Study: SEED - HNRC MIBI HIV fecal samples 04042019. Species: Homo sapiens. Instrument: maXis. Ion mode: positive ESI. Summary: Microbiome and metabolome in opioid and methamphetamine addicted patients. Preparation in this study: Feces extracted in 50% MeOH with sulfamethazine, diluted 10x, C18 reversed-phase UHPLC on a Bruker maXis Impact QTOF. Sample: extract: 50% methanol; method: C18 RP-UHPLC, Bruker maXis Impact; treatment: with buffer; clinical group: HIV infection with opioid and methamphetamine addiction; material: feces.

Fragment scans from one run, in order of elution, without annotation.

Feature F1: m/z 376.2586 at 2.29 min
105.0716(0.048)
182.0805(0.172)
183.0854(0.049)
376.2592(1.000)

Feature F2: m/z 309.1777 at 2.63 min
101.0593(0.101)
135.0911(0.102)
147.0914(0.190)
182.0793(0.317)
183.0836(0.098)
191.1170(0.117)
209.1276(0.753)
307.1988(0.081)
309.1814(1.000)

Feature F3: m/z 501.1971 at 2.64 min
217.1015(0.049)
237.0390(0.030)
261.1344(0.025)
281.0690(0.034)
287.1411(0.041)
305.1580(0.046)
307.0818(0.196)
308.0865(0.032)
325.0929(0.121)
331.1748(0.050)
349.1855(0.095)
351.1117(0.071)
369.1210(0.107)
375.1990(0.030)
393.2091(0.455)
394.2116(0.087)
395.1341(0.064)
395.2129(0.029)
413.1431(0.065)
439.1640(0.037)
457.1655(0.055)
501.1978(1.000)

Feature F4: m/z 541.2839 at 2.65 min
80.9466(0.058)
129.1011(0.088)
150.0362(0.056)
159.1122(0.055)
182.0832(0.112)
183.1118(0.052)
193.0799(0.206)
219.0946(0.129)
304.1592(0.064)
374.2413(0.066)
375.2265(0.223)
376.2270(0.103)
392.2556(0.861)
393.2607(0.197)
394.2596(0.062)
539.1583(0.061)
541.2843(1.000)

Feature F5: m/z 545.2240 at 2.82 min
227.1206(0.053)
261.1326(0.062)
270.1134(0.055)
305.1560(0.071)
307.0801(0.137)
349.1855(0.074)
351.1056(0.122)
369.1159(0.112)
393.2162(0.059)
413.1458(0.065)
414.1553(0.043)
437.2398(0.381)
438.2402(0.048)
545.2244(1.000)

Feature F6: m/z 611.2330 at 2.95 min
110.0716(0.016)
183.1105(0.016)
591.2469(0.067)
611.2333(1.000)

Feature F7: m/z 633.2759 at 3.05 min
133.0851(0.034)
181.0228(0.047)
307.0866(0.064)
349.1810(0.036)
351.1096(0.061)
393.2081(0.048)
395.1229(0.042)
413.1412(0.057)
481.2598(0.046)
525.2930(0.081)
526.2914(0.035)
615.2696(0.165)
616.2705(0.043)
630.2310(0.033)
633.2766(1.000)

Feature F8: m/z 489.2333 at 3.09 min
113.0726(0.096)
129.1040(0.051)
133.0865(0.074)
136.0741(0.051)
187.1081(0.044)
191.0693(0.075)
205.0840(0.036)
208.0905(0.035)
219.0629(0.074)
242.1508(0.036)
255.1022(0.152)
297.1134(0.265)
298.1151(0.068)
354.1696(0.074)
366.1718(0.073)
368.1784(0.052)
394.1680(0.085)
409.1723(0.066)
412.1760(0.041)
471.2201(0.148)
472.2288(0.041)
489.2342(1.000)

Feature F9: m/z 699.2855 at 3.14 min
86.0969(0.025)
120.0787(0.021)
185.1642(0.013)
379.1557(0.013)
644.0172(0.030)
678.2970(0.019)
679.3057(0.099)
680.3058(0.030)
699.2831(1.000)

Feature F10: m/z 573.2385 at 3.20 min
86.0957(0.041)
109.1004(0.040)
110.0719(0.033)
120.0819(0.036)
129.1036(0.040)
136.0738(0.034)
150.0563(0.034)
196.0591(0.113)
209.0356(0.096)
235.0537(0.240)
236.0569(0.044)
252.0814(0.084)
253.0813(0.036)
286.1485(0.029)
365.2089(0.037)
376.2542(0.059)
555.1617(0.031)
555.2311(0.593)
556.2347(0.202)
557.2335(0.043)
571.2086(0.035)
573.2374(1.000)

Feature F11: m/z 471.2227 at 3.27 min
97.0752(0.047)
98.0594(0.219)
114.1030(0.047)
115.0862(0.156)
157.1072(0.406)
158.1129(0.042)
176.1066(0.041)
223.0759(0.088)
253.0877(0.089)
255.1020(0.618)
256.1053(0.150)
265.0852(0.048)
295.0980(0.089)
297.1119(0.582)
298.1170(0.141)
313.1091(0.053)
315.1244(0.298)
316.1269(0.072)
323.0897(0.042)
341.0969(0.053)
412.1746(0.041)
471.2235(1.000)

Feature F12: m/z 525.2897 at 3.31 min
109.1006(0.049)
120.0780(0.017)
129.1027(0.029)
136.0754(0.026)
150.0353(0.072)
173.1295(0.029)
182.0809(0.129)
193.0802(0.139)
194.0818(0.033)
195.0778(0.020)
219.0955(0.087)
220.0974(0.022)
290.1763(0.051)
333.2187(0.084)
334.2198(0.028)
359.2337(0.091)
360.2349(0.032)
376.2600(0.673)
377.2625(0.137)
378.2713(0.031)
509.2425(0.028)
525.2881(1.000)

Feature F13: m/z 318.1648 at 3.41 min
186.0878(1.000)

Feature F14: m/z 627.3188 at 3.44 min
86.0959(0.142)
110.0705(0.095)
129.1015(0.088)
169.1323(0.159)
171.1127(0.055)
183.1425(0.056)
185.1285(0.063)
199.1407(0.057)
215.1434(0.068)
216.0963(0.048)
217.1369(0.149)
240.1332(0.092)
299.1789(0.057)
360.2053(0.050)
415.9868(0.065)
473.2721(0.062)
478.9974(0.047)
542.0073(0.085)
624.0326(1.000)
625.0356(0.119)
625.2112(0.055)
627.3217(0.657)

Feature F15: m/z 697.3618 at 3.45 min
86.0940(0.061)
120.0778(0.059)
129.1024(0.107)
136.0731(0.070)
159.0770(0.069)
198.1271(0.053)
201.1193(0.053)
697.3607(1.000)

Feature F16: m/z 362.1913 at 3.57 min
89.0609(0.494)
129.1031(0.157)
133.0831(0.163)
166.0891(0.258)
177.1075(0.270)
255.1109(0.224)
362.1918(1.000)

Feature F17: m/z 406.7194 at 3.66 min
87.0436(0.014)
89.0591(0.305)
90.0637(0.019)
131.0703(0.012)
133.0851(0.221)
134.0895(0.040)
144.0770(0.062)
166.0882(0.026)
177.1118(0.122)
178.1164(0.016)
199.0947(0.019)
221.1368(0.033)
233.0692(0.018)
277.0934(0.015)
331.1720(0.025)
391.1956(0.014)
403.7085(0.046)
404.2134(0.038)
405.2046(0.016)
406.7189(1.000)

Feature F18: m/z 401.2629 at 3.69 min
80.0540(0.093)
89.0593(1.000)
90.0622(0.038)
102.0674(0.122)
124.0793(0.051)
133.0855(0.845)
144.0773(0.060)
155.0968(0.055)
161.0623(0.045)
163.0281(0.039)
177.1117(0.310)
189.0430(0.060)
221.1359(0.063)
233.0701(0.066)
262.1224(0.047)
277.0938(0.071)
281.0407(0.155)
321.1224(0.049)
381.0620(0.046)
381.1964(0.055)
387.0813(0.040)
399.0742(0.142)

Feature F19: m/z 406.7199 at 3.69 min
89.0592(0.364)
90.0624(0.045)
131.0848(0.048)
133.0854(0.419)
144.0764(0.081)
177.1113(0.190)
178.1166(0.057)
221.1424(0.068)
243.1226(0.047)
281.0392(0.758)
282.0469(0.131)
359.0840(0.074)
377.0930(0.058)
387.0779(0.201)
388.0872(0.050)
389.0854(0.045)
403.7125(0.071)
404.2061(0.085)
406.7198(1.000)

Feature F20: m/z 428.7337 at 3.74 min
89.0598(0.217)
90.0610(0.023)
117.0907(0.016)
129.1006(0.015)
133.0859(0.243)
134.0897(0.028)
144.0768(0.038)
177.1119(0.155)
178.1164(0.018)
199.0927(0.043)
221.1375(0.033)
222.1450(0.016)
287.1509(0.014)
331.1685(0.017)
347.1687(0.018)
375.1996(0.024)
385.0930(0.015)
425.7242(0.032)
426.2181(0.033)
428.7332(1.000)

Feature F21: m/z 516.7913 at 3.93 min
89.0604(0.113)
133.0870(0.173)
134.0905(0.010)
144.0784(0.070)
166.0910(0.035)
177.1141(0.100)
178.1163(0.017)
188.1048(0.012)
199.0956(0.010)
221.1407(0.028)
513.7835(0.037)
514.2831(0.014)
516.7910(1.000)

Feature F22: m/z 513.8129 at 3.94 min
73.0296(0.062)
80.0552(0.056)
87.0452(0.068)
89.0603(0.726)
90.0640(0.037)
102.0687(0.059)
124.0816(0.107)
131.0722(0.041)
133.0872(1.000)
134.0905(0.073)
144.0786(0.267)
155.1007(0.040)
166.0918(0.140)
177.1143(0.481)
178.1196(0.040)
188.1064(0.041)
221.1411(0.159)
265.1682(0.035)
396.3332(0.045)
419.2291(0.027)
479.2520(0.028)
494.2969(0.053)

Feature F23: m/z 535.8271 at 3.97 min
73.0293(0.032)
80.0552(0.043)
87.0452(0.061)
89.0608(0.756)
90.0640(0.049)
102.0685(0.104)
124.0818(0.090)
131.0715(0.048)
133.0874(1.000)
134.0909(0.080)
144.0784(0.291)
146.0962(0.034)
155.1006(0.059)
166.0918(0.176)
175.0995(0.042)
177.1144(0.542)
178.1178(0.045)
188.1049(0.079)
210.1195(0.032)
221.1412(0.166)
265.1689(0.036)
331.1773(0.036)

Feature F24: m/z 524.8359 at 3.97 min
73.0291(0.046)
80.0557(0.080)
87.0449(0.093)
89.0609(0.800)
90.0641(0.036)
102.0689(0.137)
124.0821(0.139)
131.0720(0.058)
133.0875(1.000)
134.0896(0.073)
144.0787(0.141)
146.0950(0.058)
155.1010(0.087)
166.0918(0.072)
175.1003(0.031)
177.1145(0.432)
178.1191(0.029)
188.1044(0.026)
221.1403(0.102)
265.1684(0.031)
331.1778(0.022)
523.2823(0.031)

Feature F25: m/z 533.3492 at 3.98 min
80.0564(0.028)
87.0452(0.076)
89.0608(0.714)
90.0643(0.032)
102.0688(0.130)
124.0820(0.115)
131.0725(0.052)
133.0873(1.000)
134.0907(0.071)
144.0788(0.354)
146.0954(0.056)
155.1010(0.081)
166.0919(0.133)
175.0986(0.044)
177.1141(0.523)
188.1055(0.058)
199.1280(0.028)
210.1186(0.029)
221.1411(0.139)
265.1674(0.029)
435.2264(0.032)
523.2799(0.032)

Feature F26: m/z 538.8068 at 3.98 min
89.0606(0.105)
122.0643(0.012)
131.0723(0.013)
133.0874(0.173)
134.0910(0.015)
144.0787(0.071)
166.0926(0.043)
177.1144(0.106)
188.1058(0.019)
221.1409(0.033)
523.2823(0.010)
535.7981(0.029)
538.8062(1.000)

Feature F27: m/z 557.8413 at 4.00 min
80.0553(0.026)
87.0454(0.050)
89.0606(0.600)
90.0645(0.035)
102.0688(0.079)
122.0656(0.039)
124.0824(0.076)
131.0722(0.056)
133.0877(1.000)
134.0911(0.068)
144.0789(0.351)
146.0954(0.041)
155.1013(0.066)
166.0923(0.200)
175.0979(0.028)
177.1148(0.554)
178.1184(0.071)
188.1057(0.111)
210.1201(0.044)
221.1416(0.182)
265.1687(0.057)
309.1966(0.033)

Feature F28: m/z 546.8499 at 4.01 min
73.0293(0.050)
80.0554(0.066)
87.0453(0.092)
89.0608(0.715)
90.0645(0.030)
102.0687(0.146)
111.0743(0.031)
124.0823(0.144)
131.0715(0.067)
133.0878(1.000)
134.0909(0.055)
144.0788(0.153)
146.0958(0.057)
155.1013(0.082)
166.0928(0.064)
175.0986(0.039)
177.1145(0.455)
178.1179(0.037)
188.1059(0.022)
199.1289(0.025)
221.1410(0.115)
265.1682(0.037)

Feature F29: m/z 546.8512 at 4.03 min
73.0298(0.037)
80.0553(0.050)
87.0456(0.054)
89.0608(0.806)
90.0633(0.031)
102.0690(0.155)
111.0732(0.025)
122.0675(0.027)
124.0819(0.141)
131.0725(0.064)
133.0880(1.000)
134.0912(0.056)
144.0791(0.117)
146.0973(0.028)
155.1015(0.060)
166.0921(0.059)
177.1148(0.471)
178.1195(0.068)
199.1289(0.021)
221.1422(0.069)
265.1754(0.024)

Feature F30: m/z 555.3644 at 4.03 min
73.0290(0.042)
80.0545(0.048)
87.0458(0.070)
89.0612(0.668)
90.0644(0.042)
102.0685(0.136)
117.0951(0.028)
122.0651(0.047)
124.0828(0.194)
131.0717(0.034)
133.0878(1.000)
134.0919(0.032)
144.0798(0.246)
146.0958(0.048)
155.1006(0.097)
166.0927(0.186)
168.1060(0.025)
175.1013(0.066)
177.1156(0.506)
188.1071(0.105)
221.1414(0.104)
265.1687(0.058)

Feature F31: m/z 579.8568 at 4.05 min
80.0551(0.027)
87.0452(0.054)
89.0611(0.567)
90.0652(0.036)
102.0688(0.078)
124.0826(0.114)
131.0732(0.053)
133.0881(1.000)
134.0913(0.064)
144.0796(0.325)
146.0972(0.047)
155.1020(0.079)
166.0928(0.205)
175.1001(0.042)
177.1154(0.567)
178.1190(0.040)
188.1062(0.094)
210.1204(0.055)
221.1423(0.162)
265.1697(0.042)
309.1974(0.028)
435.2320(0.030)

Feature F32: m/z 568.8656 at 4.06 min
73.0301(0.028)
80.0558(0.072)
87.0454(0.134)
89.0610(0.804)
90.0638(0.041)
102.0692(0.147)
124.0820(0.171)
131.0730(0.063)
133.0883(1.000)
134.0918(0.069)
144.0792(0.153)
146.0964(0.061)
155.1013(0.117)
166.0928(0.111)
175.0985(0.036)
177.1150(0.455)
178.1190(0.049)
188.1062(0.038)
221.1422(0.143)
265.1676(0.031)
479.2533(0.022)
567.3135(0.027)

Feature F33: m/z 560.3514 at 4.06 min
73.0300(0.092)
80.0560(0.143)
87.0444(0.138)
89.0610(0.792)
90.0660(0.039)
102.0694(0.237)
111.0759(0.045)
117.0928(0.052)
120.0828(0.037)
124.0827(0.187)
131.0728(0.084)
133.0882(1.000)
134.0918(0.092)
146.0954(0.065)
155.1024(0.111)
159.1038(0.039)
175.0979(0.052)
177.1158(0.386)
178.1187(0.031)
188.1078(0.026)
199.1259(0.044)
221.1436(0.048)

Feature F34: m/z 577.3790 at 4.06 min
80.0545(0.037)
87.0453(0.054)
89.0610(0.681)
102.0691(0.102)
122.0651(0.040)
124.0833(0.091)
131.0722(0.061)
133.0880(1.000)
134.0905(0.053)
144.0793(0.356)
146.0958(0.057)
155.1012(0.045)
166.0930(0.222)
175.0985(0.030)
177.1154(0.515)
178.1191(0.057)
188.1063(0.087)
199.1260(0.041)
221.1428(0.165)
265.1693(0.048)
479.2559(0.044)
523.2809(0.028)

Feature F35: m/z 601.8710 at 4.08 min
73.0290(0.033)
87.0462(0.054)
89.0612(0.667)
102.0690(0.085)
117.0929(0.033)
122.0667(0.037)
124.0831(0.065)
131.0729(0.048)
133.0882(1.000)
134.0912(0.074)
144.0794(0.395)
146.0972(0.037)
155.1023(0.060)
166.0935(0.247)
175.1003(0.048)
177.1156(0.604)
178.1195(0.048)
188.1069(0.127)
199.1285(0.035)
210.1216(0.057)
221.1422(0.139)
265.1713(0.043)

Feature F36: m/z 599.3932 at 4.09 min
87.0455(0.048)
89.0612(0.654)
90.0648(0.029)
102.0698(0.094)
122.0651(0.031)
124.0826(0.113)
131.0728(0.054)
133.0882(1.000)
134.0923(0.063)
144.0798(0.356)
146.0969(0.047)
155.1018(0.075)
166.0932(0.215)
175.0993(0.043)
177.1156(0.625)
178.1181(0.036)
188.1068(0.102)
199.1299(0.042)
210.1192(0.040)
221.1428(0.172)
265.1701(0.055)
309.1975(0.038)

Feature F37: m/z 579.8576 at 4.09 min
73.0297(0.093)
80.0549(0.113)
87.0457(0.159)
89.0611(0.541)
90.0640(0.027)
102.0691(0.245)
111.0737(0.024)
113.0621(0.023)
117.0937(0.045)
124.0829(0.229)
129.1050(0.025)
131.0719(0.048)
133.0878(1.000)
134.0928(0.034)
144.0794(0.063)
146.0971(0.106)
155.1008(0.115)
168.1116(0.037)
175.0998(0.025)
177.1148(0.210)
219.1269(0.023)
221.1428(0.036)

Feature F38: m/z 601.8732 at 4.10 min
80.0566(0.038)
87.0462(0.045)
89.0617(0.741)
90.0649(0.049)
102.0695(0.099)
117.0951(0.032)
122.0661(0.026)
124.0830(0.136)
131.0735(0.055)
133.0889(1.000)
134.0923(0.059)
144.0802(0.336)
155.1011(0.048)
166.0934(0.116)
175.1010(0.051)
177.1163(0.481)
178.1204(0.055)
188.1083(0.095)
199.1302(0.032)
221.1426(0.166)
265.1706(0.034)
479.2584(0.028)

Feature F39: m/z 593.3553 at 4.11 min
89.0615(0.082)
133.0885(0.104)
166.0929(0.025)
177.1167(0.053)
343.1744(0.470)
344.1818(1.000)
345.1867(0.357)
346.1907(0.056)
468.2619(0.192)
469.2681(0.195)
470.2762(0.471)
471.2801(0.121)
591.3357(0.026)
593.3477(0.414)

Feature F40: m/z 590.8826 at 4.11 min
89.0619(0.035)
126.0936(0.022)
133.0890(0.051)
166.0909(0.034)
177.1164(0.023)
343.1742(0.427)
344.1820(0.899)
345.1888(0.540)
346.1915(0.035)
468.2614(0.165)
469.2697(0.161)
470.2776(1.000)
471.2798(0.077)

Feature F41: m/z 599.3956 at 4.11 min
89.0613(0.021)
126.0932(0.021)
133.0885(0.026)
166.0908(0.042)
345.1899(0.322)
346.1935(0.395)
347.1959(0.060)
470.2767(0.303)
471.2805(1.000)
472.2829(0.220)
473.2867(0.028)
595.3640(0.027)
596.3671(0.960)
597.3700(0.352)

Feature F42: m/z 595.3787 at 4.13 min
126.0968(0.027)
166.0939(0.049)
180.1105(0.026)
344.1900(0.049)
345.1982(0.580)
346.2014(0.142)
470.2886(1.000)
471.2919(0.311)
472.2949(0.044)
595.3783(0.645)

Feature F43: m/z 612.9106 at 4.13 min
89.0635(0.613)
102.0722(0.152)
133.0920(1.000)
144.0837(0.153)
146.1009(0.092)
148.0787(0.154)
155.1065(0.109)
177.1204(0.439)
190.0932(0.273)
202.0931(0.340)
221.1489(0.100)
315.1824(0.307)
327.1853(0.228)
345.1976(0.132)
367.1831(0.207)
383.1456(0.128)
401.1576(0.094)
470.2892(0.166)
492.2723(0.734)
493.2738(0.094)
508.2381(0.152)
595.3809(0.221)

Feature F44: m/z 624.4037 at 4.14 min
89.0634(0.040)
133.0918(0.054)
177.1203(0.032)
393.9897(0.022)
456.0088(0.024)
476.0175(0.024)
478.0125(0.045)
540.0328(0.113)
558.0436(0.036)
622.0595(1.000)

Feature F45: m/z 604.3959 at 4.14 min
73.0301(0.065)
80.0589(0.166)
86.1015(0.057)
87.0478(0.112)
89.0629(0.608)
90.0669(0.054)
102.0723(0.418)
113.0644(0.058)
117.0964(0.072)
124.0871(0.270)
129.1068(0.087)
131.0753(0.081)
133.0911(1.000)
134.0951(0.051)
136.0807(0.045)
146.1007(0.164)
155.1046(0.144)
175.1021(0.052)
177.1207(0.283)
199.1035(0.056)
221.1483(0.059)
583.2170(0.046)

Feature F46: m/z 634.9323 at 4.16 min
80.0592(0.047)
87.0485(0.065)
89.0650(0.529)
102.0739(0.143)
124.0878(0.107)
131.0757(0.039)
133.0933(1.000)
134.0957(0.074)
144.0853(0.192)
155.1078(0.080)
166.1002(0.105)
175.1074(0.073)
177.1227(0.441)
178.1263(0.056)
199.1374(0.051)
221.1514(0.147)
265.1814(0.046)
383.1548(0.087)
401.1672(0.043)
508.2420(0.128)
514.2646(0.066)
633.3342(0.066)

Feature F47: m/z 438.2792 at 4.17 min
89.0640(0.632)
102.0728(0.103)
131.0755(0.110)
133.0944(1.000)
134.0980(0.125)
144.0845(0.234)
166.1032(0.097)
177.1226(0.763)
189.0566(0.143)
199.1064(0.116)
210.1293(0.117)
221.1519(0.151)
233.0841(0.183)
259.1280(0.098)
393.2378(0.116)

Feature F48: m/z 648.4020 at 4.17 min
87.0479(0.012)
89.0649(0.100)
102.0715(0.014)
117.0987(0.008)
124.0879(0.009)
129.1105(0.014)
133.0934(0.161)
134.0972(0.017)
144.0850(0.074)
146.1016(0.013)
155.1057(0.012)
166.0991(0.049)
175.1058(0.009)
177.1227(0.104)
178.1270(0.012)
188.1147(0.022)
210.1285(0.017)
221.1517(0.039)
265.1813(0.011)
645.3851(0.020)
645.8936(0.011)
648.4009(1.000)

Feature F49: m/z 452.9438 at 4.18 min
89.0626(0.667)
102.0716(0.115)
124.0848(0.100)
133.0899(1.000)
144.0817(0.557)
166.0955(0.179)
177.1184(0.572)
189.0499(0.108)
196.0922(0.106)
221.1453(0.197)
233.0772(0.119)
277.1045(0.084)
375.2151(0.083)
404.3055(0.087)
437.2505(0.124)
450.3081(0.096)

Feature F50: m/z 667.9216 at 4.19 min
73.0680(0.034)
87.0478(0.049)
89.0627(0.563)
102.0704(0.121)
122.0668(0.033)
124.0841(0.082)
131.0731(0.055)
133.0901(1.000)
134.0931(0.054)
144.0816(0.280)
146.0996(0.050)
155.1055(0.084)
166.0957(0.210)
175.1027(0.055)
177.1177(0.502)
178.1222(0.038)
188.1092(0.114)
199.1312(0.068)
210.1240(0.100)
221.1453(0.203)
232.1381(0.045)
265.1737(0.069)

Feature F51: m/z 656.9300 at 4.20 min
73.0698(0.035)
86.0984(0.047)
87.0476(0.072)
89.0623(0.573)
102.0713(0.182)
111.0759(0.055)
113.0676(0.036)
124.0859(0.150)
131.0732(0.080)
133.0902(1.000)
134.0928(0.071)
144.0807(0.119)
146.0978(0.079)
155.1037(0.098)
166.0956(0.092)
168.1132(0.057)
175.1015(0.034)
177.1182(0.427)
188.1089(0.137)
199.1346(0.047)
221.1475(0.123)
265.1741(0.047)

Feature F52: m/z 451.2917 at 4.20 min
89.0629(0.778)
102.0702(0.133)
110.0749(0.139)
124.0856(0.122)
133.0901(1.000)
134.0931(0.271)
144.0816(0.558)
166.0965(0.242)
177.1194(0.661)
189.0511(0.104)
196.0928(0.151)
218.1041(0.105)
221.1445(0.099)
233.0766(0.217)
277.1077(0.200)
331.1883(0.160)
430.3394(0.144)
437.2486(0.109)

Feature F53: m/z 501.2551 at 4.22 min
109.1034(0.021)
166.0860(0.014)
209.0432(0.020)
291.2145(0.014)
345.1472(0.015)
375.1627(0.020)
499.2483(0.103)
501.2557(1.000)

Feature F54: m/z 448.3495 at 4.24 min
100.0769(0.023)
128.0720(0.190)
161.1345(0.038)
255.2152(0.030)
273.2261(0.045)
430.3383(1.000)
431.3420(0.353)
432.3438(0.049)

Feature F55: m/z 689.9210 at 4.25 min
84.0843(0.118)
89.0604(0.433)
102.0688(0.283)
124.0821(0.229)
129.1040(0.307)
133.0869(1.000)
144.0793(0.206)
155.0998(0.149)
173.1311(0.129)
175.0986(0.095)
177.1136(0.316)
221.1381(0.092)
229.1544(0.130)

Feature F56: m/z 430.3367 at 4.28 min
118.0869(0.045)
128.0699(0.122)
161.1312(0.063)
255.2125(0.053)
273.2211(0.066)
427.2334(0.048)
430.3354(1.000)

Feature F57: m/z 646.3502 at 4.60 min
120.0801(0.053)
644.0184(0.109)
646.3488(1.000)

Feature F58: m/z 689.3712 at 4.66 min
120.0815(0.048)
272.1303(0.049)
689.3732(1.000)

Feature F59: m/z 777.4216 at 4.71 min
84.0797(0.032)
121.0632(0.041)
129.1049(0.031)
136.0756(0.032)
157.0376(0.027)
166.0860(0.027)
777.4252(1.000)

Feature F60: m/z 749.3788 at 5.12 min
120.0804(0.048)
129.0526(0.178)
136.0720(0.048)
651.4086(1.000)
652.4123(0.339)
653.4194(0.161)

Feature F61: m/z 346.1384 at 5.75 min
136.9216(1.000)
138.9193(0.027)
140.9127(0.023)
154.9316(0.327)
156.9325(0.022)
164.9270(0.021)
172.9437(0.138)
190.9550(0.042)
192.8789(0.024)
225.1566(0.026)
305.1106(0.085)
323.1227(0.051)
341.1322(0.049)

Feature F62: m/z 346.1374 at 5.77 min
136.9216(1.000)
138.9178(0.047)
154.9323(0.397)
156.9306(0.027)
164.9285(0.020)
172.9427(0.107)
223.1441(0.025)
225.1522(0.056)
243.1622(0.037)
305.1115(0.116)
323.1215(0.071)
341.1285(0.025)

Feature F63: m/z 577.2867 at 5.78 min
89.0605(0.023)
133.0873(0.031)
142.9393(0.228)
311.1284(1.000)
312.1307(0.132)
313.1262(0.049)
329.1384(0.022)
